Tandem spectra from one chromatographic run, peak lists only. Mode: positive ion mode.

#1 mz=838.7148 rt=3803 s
# mass | norm. int. (%)
653.6395 | 13
655.6677 | 5
697.8162 | 6
761.6599 | 6
778.7983 | 9
779.7246 | 100
791.7213 | 12
820.8092 | 6

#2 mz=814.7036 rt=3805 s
# mass | norm. int. (%)
184.0616 | 100
185.0587 | 13
629.6763 | 29
634.7949 | 7
673.8280 | 12
755.8367 | 4
796.8197 | 71

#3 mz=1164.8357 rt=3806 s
# mass | norm. int. (%)
358.1933 | 7
407.6765 | 8
460.4525 | 7
487.2903 | 6
515.2862 | 12
530.4706 | 7
532.3268 | 8
541.6157 | 10
556.4897 | 15
576.5916 | 8
640.1937 | 9
685.7393 | 11
696.9544 | 8
698.5076 | 8
736.6781 | 6
754.5514 | 8
767.6000 | 7
830.1243 | 9
892.6606 | 7
914.8119 | 10
925.2424 | 12
967.0924 | 12
992.1959 | 8
1024.3663 | 8
1048.6097 | 14
1052.8878 | 7
1069.3434 | 10
1073.1334 | 8
1090.8281 | 7
1104.5214 | 12
1105.2253 | 18
1119.3933 | 7
1131.4611 | 10
1133.4341 | 35
1147.0574 | 100
1147.7388 | 7

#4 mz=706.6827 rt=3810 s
# mass | norm. int. (%)
184.0733 | 40
327.0782 | 22
328.0818 | 13
453.2192 | 42
454.2224 | 59
579.3592 | 29
580.3635 | 100

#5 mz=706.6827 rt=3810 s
# mass | norm. int. (%)
453.2827 | 7
454.2738 | 5
579.4874 | 74
580.4495 | 100

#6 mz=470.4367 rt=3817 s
# mass | norm. int. (%)
453.4269 | 100

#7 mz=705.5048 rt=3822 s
# mass | norm. int. (%)
184.0735 | 6
327.0785 | 9
453.2195 | 46
579.3596 | 100
580.3646 | 12
705.5008 | 71

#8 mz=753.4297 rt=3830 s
# mass | norm. int. (%)
340.0569 | 17
361.4412 | 30
379.4559 | 100
736.4427 | 44

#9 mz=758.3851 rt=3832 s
# mass | norm. int. (%)
149.0450 | 9
184.0734 | 100
221.0844 | 7
225.0429 | 5
239.0949 | 4
281.0514 | 10
299.0621 | 19
339.2897 | 7
341.0181 | 6
355.0701 | 9
359.0291 | 11
415.0369 | 10
429.0894 | 6
758.3840 | 55

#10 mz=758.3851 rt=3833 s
# mass | norm. int. (%)
184.0880 | 46
221.0865 | 4
281.0706 | 98
299.0073 | 5
339.3883 | 8
341.0731 | 18
355.1204 | 14
392.3672 | 14
415.1548 | 11
420.3684 | 38
429.1484 | 58
448.4444 | 5
503.1893 | 100
698.6179 | 8
699.7039 | 4
739.8701 | 18
740.8483 | 35
741.6044 | 7

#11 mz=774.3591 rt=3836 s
# mass | norm. int. (%)
184.0069 | 100
632.7535 | 6
633.7010 | 25
713.7722 | 4
731.6981 | 7
755.7949 | 19
756.7631 | 20

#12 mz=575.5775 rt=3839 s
# mass | norm. int. (%)
151.0969 | 5
169.0941 | 5
197.1362 | 7
207.1787 | 5
211.1407 | 6
225.1914 | 8
239.1884 | 8
253.1852 | 11
263.3238 | 5
267.3024 | 13
281.2285 | 17
295.2542 | 13
309.2965 | 20
319.3399 | 5
323.2764 | 20
337.3388 | 14
351.3607 | 16
365.3600 | 19
379.3544 | 14
393.4163 | 17
407.4087 | 17
421.4393 | 13
435.4718 | 15
449.5050 | 15
463.5264 | 9
477.5447 | 10
491.5739 | 13
501.5715 | 5
505.6540 | 9
517.6806 | 5
519.5673 | 10
529.6216 | 9
539.6564 | 10
556.6808 | 5
557.6335 | 100
558.5296 | 7

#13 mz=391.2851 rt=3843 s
# mass | norm. int. (%)
71.0987 | 7
113.0902 | 25
148.9544 | 81
166.9721 | 19
260.9892 | 21
279.1259 | 100

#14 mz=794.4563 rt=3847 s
# mass | norm. int. (%)
184.0733 | 32
252.2685 | 12
264.2687 | 100
282.2793 | 10

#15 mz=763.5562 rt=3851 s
# mass | norm. int. (%)
184.1101 | 100
185.0916 | 11
322.0929 | 5
407.4547 | 14
507.4778 | 5
577.6804 | 4
578.6902 | 34
638.7972 | 7
702.8722 | 4
703.8148 | 5
707.7557 | 5
728.9471 | 7
744.8546 | 11
745.8649 | 29
746.7153 | 14

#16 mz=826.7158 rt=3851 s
# mass | norm. int. (%)
124.9999 | 6
184.0733 | 100

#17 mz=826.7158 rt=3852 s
# mass | norm. int. (%)
184.0574 | 29
641.7117 | 4
643.8100 | 5
646.7924 | 14
685.7509 | 66
766.7982 | 12
767.6681 | 100
768.6649 | 9
783.7119 | 21
791.0537 | 4
791.9200 | 4
808.8873 | 82
809.8948 | 7

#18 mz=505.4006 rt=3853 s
# mass | norm. int. (%)
109.0739 | 7
123.1587 | 4
151.1046 | 9
179.1916 | 5
193.2363 | 9
281.2350 | 6
283.1669 | 8
361.4079 | 5
393.4615 | 5
445.5246 | 6
447.3989 | 8
459.6925 | 9
469.5143 | 6
473.4595 | 5
487.5245 | 100
488.4982 | 12
489.2612 | 5

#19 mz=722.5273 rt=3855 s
# mass | norm. int. (%)
184.0464 | 8
466.4278 | 8
484.5749 | 4
580.5901 | 8
581.5354 | 14
582.5312 | 4
594.6285 | 15
595.5814 | 25
596.5524 | 12
661.2261 | 5
662.0729 | 5
662.7808 | 9
663.6595 | 19
664.7357 | 8
686.9736 | 7
687.8612 | 16
690.7023 | 4
703.7802 | 17
704.8514 | 56
705.6790 | 100

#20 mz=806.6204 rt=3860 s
# mass | norm. int. (%)
184.0250 | 42
392.4059 | 11
420.4474 | 25
446.4877 | 7
479.5338 | 5
599.4669 | 5
621.7186 | 10
623.6492 | 22
628.8262 | 6
663.1979 | 7
663.9038 | 8
664.7896 | 8
665.7421 | 63
680.6276 | 8
682.8304 | 30
705.7419 | 8
719.6067 | 21
721.8804 | 5
730.8881 | 5
732.8972 | 6
744.8215 | 8
745.8187 | 6
747.5684 | 100
748.7484 | 12
757.8718 | 6
762.9154 | 10
763.7290 | 15
770.8931 | 13
771.9380 | 5
772.8340 | 5
774.9113 | 13
777.3308 | 6
788.0269 | 9
788.8964 | 65
789.9683 | 20
797.8473 | 6

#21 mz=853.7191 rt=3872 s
# mass | norm. int. (%)
124.9999 | 7
162.9558 | 44
184.0733 | 100
185.0769 | 12

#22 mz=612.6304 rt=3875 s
# mass | norm. int. (%)
262.2744 | 23
264.3188 | 6
281.1036 | 4
283.2154 | 5
355.1205 | 49
356.1214 | 41
357.1264 | 100
358.1307 | 14
371.1172 | 5
579.2283 | 9
594.7062 | 18
595.5165 | 15

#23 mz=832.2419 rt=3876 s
# mass | norm. int. (%)
149.0451 | 36
167.0557 | 11
184.0736 | 4
221.0845 | 39
225.0432 | 23
239.0951 | 26
281.0516 | 29
285.0100 | 28
299.0622 | 51
341.0183 | 14
344.9770 | 12
355.0706 | 100
359.0291 | 30
400.9853 | 9
415.0372 | 23
418.9961 | 7
429.0895 | 5

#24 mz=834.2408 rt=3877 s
# mass | norm. int. (%)
149.0450 | 55
150.0440 | 6
151.0414 | 7
167.0555 | 16
184.0734 | 9
221.0844 | 52
222.0849 | 12
223.0803 | 10
225.0430 | 30
227.0391 | 6
239.0950 | 33
240.0963 | 7
241.0920 | 7
281.0512 | 35
282.0519 | 12
283.0488 | 14
285.0098 | 33
286.0101 | 10
287.0073 | 11
299.0620 | 62
300.0624 | 22
301.0594 | 26
341.0174 | 14
342.0188 | 6
343.0157 | 8
344.9760 | 9
346.9751 | 6
355.0702 | 100
356.0708 | 46
357.0680 | 66
359.0290 | 27
360.0291 | 13
361.0264 | 18
415.0371 | 16
416.0376 | 10
417.0353 | 20

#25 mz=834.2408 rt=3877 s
# mass | norm. int. (%)
221.0598 | 6
267.0310 | 10
269.0033 | 6
281.0469 | 25
282.0436 | 11
283.0636 | 12
341.0494 | 5
355.1020 | 100
356.1110 | 54
357.1061 | 80
429.2011 | 11
430.1521 | 9
431.1368 | 12
503.1711 | 12
504.1830 | 9
505.1897 | 24
579.1958 | 8
817.3209 | 11

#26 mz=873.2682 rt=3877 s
# mass | norm. int. (%)
184.0961 | 5
477.5178 | 4
504.4027 | 7
532.6470 | 4
546.4231 | 5
599.7263 | 16
618.5750 | 5
634.5010 | 4
646.0109 | 5
687.7975 | 15
689.7072 | 7
700.8448 | 4
728.9423 | 5
730.8983 | 4
758.1276 | 4
774.8715 | 7
785.5922 | 16
786.9933 | 4
788.8451 | 4
809.9473 | 7
813.0150 | 31
813.7332 | 99
814.7657 | 53
815.7775 | 7
817.5508 | 10
829.6565 | 10
836.9476 | 8
838.0580 | 9
840.8635 | 6
853.7107 | 4
854.9324 | 100
856.0206 | 43

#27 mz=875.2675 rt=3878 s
# mass | norm. int. (%)
184.1339 | 23
464.1442 | 8
520.2894 | 7
550.3553 | 16
576.5561 | 7
590.2439 | 9
601.6440 | 10
618.8279 | 7
689.8768 | 28
690.8105 | 6
712.5894 | 11
725.8584 | 7
726.7192 | 8
730.8705 | 7
733.7795 | 77
734.8743 | 34
763.9661 | 7
776.6025 | 8
787.5563 | 12
797.8464 | 7
799.2482 | 8
801.4735 | 13
812.9613 | 10
814.8590 | 13
815.7181 | 70
816.6934 | 36
818.0310 | 7
830.9534 | 11
831.6897 | 60
832.7430 | 42
838.9432 | 14
844.0011 | 7
856.8672 | 100
857.9000 | 64
861.5410 | 7
865.9187 | 8

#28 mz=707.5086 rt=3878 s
# mass | norm. int. (%)
327.0786 | 27
328.0820 | 25
329.0844 | 6
453.2198 | 38
454.2231 | 74
455.2261 | 28
579.3599 | 21
580.3643 | 100
581.3669 | 63
707.5081 | 67

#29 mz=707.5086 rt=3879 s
# mass | norm. int. (%)
453.3864 | 5
454.3829 | 9
579.7133 | 25
580.5200 | 100
581.3802 | 19

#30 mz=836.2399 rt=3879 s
# mass | norm. int. (%)
149.0451 | 51
151.0417 | 17
167.0556 | 14
184.0732 | 29
221.0844 | 44
222.0849 | 18
223.0807 | 23
225.0432 | 25
226.0425 | 10
227.0397 | 15
239.0950 | 28
240.0951 | 13
241.0922 | 18
281.0515 | 19
282.0521 | 14
283.0484 | 22
285.0096 | 22
286.0094 | 13
287.0071 | 20
299.0619 | 44
300.0627 | 29
301.0593 | 41
302.0610 | 12
343.0154 | 9
355.0705 | 52
356.0709 | 51
357.0680 | 100
358.0682 | 38
359.0633 | 28
360.0305 | 15
361.0266 | 28
417.0357 | 20
418.0362 | 11
419.0331 | 11
652.6003 | 30
776.5897 | 12

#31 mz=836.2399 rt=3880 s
# mass | norm. int. (%)
267.0297 | 7
269.0002 | 7
281.0755 | 13
282.0573 | 10
283.0789 | 17
284.1232 | 5
341.0626 | 4
343.0647 | 5
355.1330 | 48
356.1199 | 37
357.1265 | 100
358.1037 | 37
359.1010 | 27
430.2750 | 6
431.1718 | 12
432.1960 | 6
433.1692 | 8
504.1749 | 5
505.1810 | 16
506.2105 | 9
507.2184 | 13
579.3113 | 4
581.1442 | 6
776.7090 | 38
777.7228 | 19
819.1272 | 10

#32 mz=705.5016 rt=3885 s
# mass | norm. int. (%)
327.0786 | 22
453.2195 | 61
579.3599 | 100
705.5010 | 84

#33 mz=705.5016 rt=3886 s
# mass | norm. int. (%)
453.2721 | 11
579.4430 | 100

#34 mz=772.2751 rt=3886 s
# mass | norm. int. (%)
149.0450 | 61
167.0556 | 19
184.0735 | 27
207.0321 | 5
221.0844 | 100
225.0431 | 82
239.0950 | 67
281.0514 | 31
295.1034 | 35
299.0620 | 52
313.1140 | 6
355.0703 | 14
369.1222 | 15

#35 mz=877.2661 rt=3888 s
# mass | norm. int. (%)
184.0696 | 100
184.9706 | 28
305.2670 | 8
566.8071 | 8
595.5809 | 8
606.9595 | 8
611.6996 | 9
620.6362 | 8
629.5659 | 9
687.0764 | 8
694.8010 | 41
701.7397 | 12
716.0824 | 9
735.8420 | 66
736.7759 | 68
737.5758 | 8
758.9677 | 8
788.6417 | 10
789.9014 | 12
803.8075 | 12
814.9585 | 10
816.7295 | 19
817.8596 | 65
818.8629 | 68
831.9038 | 9
833.0251 | 8
833.8954 | 58
834.8639 | 30
841.0291 | 12
841.8799 | 11
844.9292 | 11
847.8590 | 9
858.8186 | 91
859.8724 | 82
860.8379 | 30
868.1632 | 9

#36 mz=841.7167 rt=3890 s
# mass | norm. int. (%)
184.0272 | 100
656.6793 | 22
764.7108 | 4
781.7394 | 16
782.7864 | 50
783.8485 | 8
794.7440 | 10
823.0154 | 7
823.8738 | 71
824.6790 | 6

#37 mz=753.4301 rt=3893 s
# mass | norm. int. (%)
340.0787 | 21
361.4360 | 33
379.4047 | 100
392.3343 | 12
393.4212 | 7
696.6823 | 14
697.6801 | 12
734.8756 | 11
735.9585 | 38
736.5695 | 29

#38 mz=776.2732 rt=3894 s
# mass | norm. int. (%)
124.9999 | 5
149.0450 | 22
150.0438 | 4
151.0417 | 9
167.0554 | 7
184.0734 | 100
185.0771 | 9
221.0844 | 20
222.0845 | 9
223.0813 | 12
225.0430 | 22
226.0434 | 8
227.0392 | 14
239.0950 | 13
240.0956 | 6
241.0917 | 9
281.0514 | 4
283.0492 | 4
299.0620 | 8
300.0624 | 6
301.0592 | 11

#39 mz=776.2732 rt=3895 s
# mass | norm. int. (%)
184.0378 | 54
185.0617 | 6
207.0902 | 13
208.0932 | 8
209.0290 | 11
221.0973 | 48
222.0722 | 29
223.0626 | 43
224.1116 | 9
225.1949 | 8
281.1592 | 12
282.1518 | 9
283.0499 | 16
295.0850 | 36
296.1236 | 32
297.0962 | 61
298.1063 | 18
299.1244 | 9
369.2250 | 26
370.1744 | 31
371.1385 | 71
372.1457 | 33
373.1946 | 29
385.4147 | 8
392.4402 | 27
443.1070 | 5
444.2838 | 8
445.2962 | 15
446.3228 | 7
447.2244 | 5
521.2575 | 7
591.5417 | 18
652.7897 | 16
715.7617 | 5
757.8663 | 26
759.1248 | 100

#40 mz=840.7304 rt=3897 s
# mass | norm. int. (%)
146.9818 | 18
184.0734 | 100
185.0771 | 6
655.6261 | 5
656.6268 | 10
657.6324 | 54
775.5443 | 10
781.6251 | 28

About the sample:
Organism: Homo sapiens
Acquired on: LTQ Orbitrap Velos
Method: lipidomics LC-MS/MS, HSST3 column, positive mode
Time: 0 h
Treatment: icMERS-CoV infection
Material: primary lung fibroblasts
Dataset: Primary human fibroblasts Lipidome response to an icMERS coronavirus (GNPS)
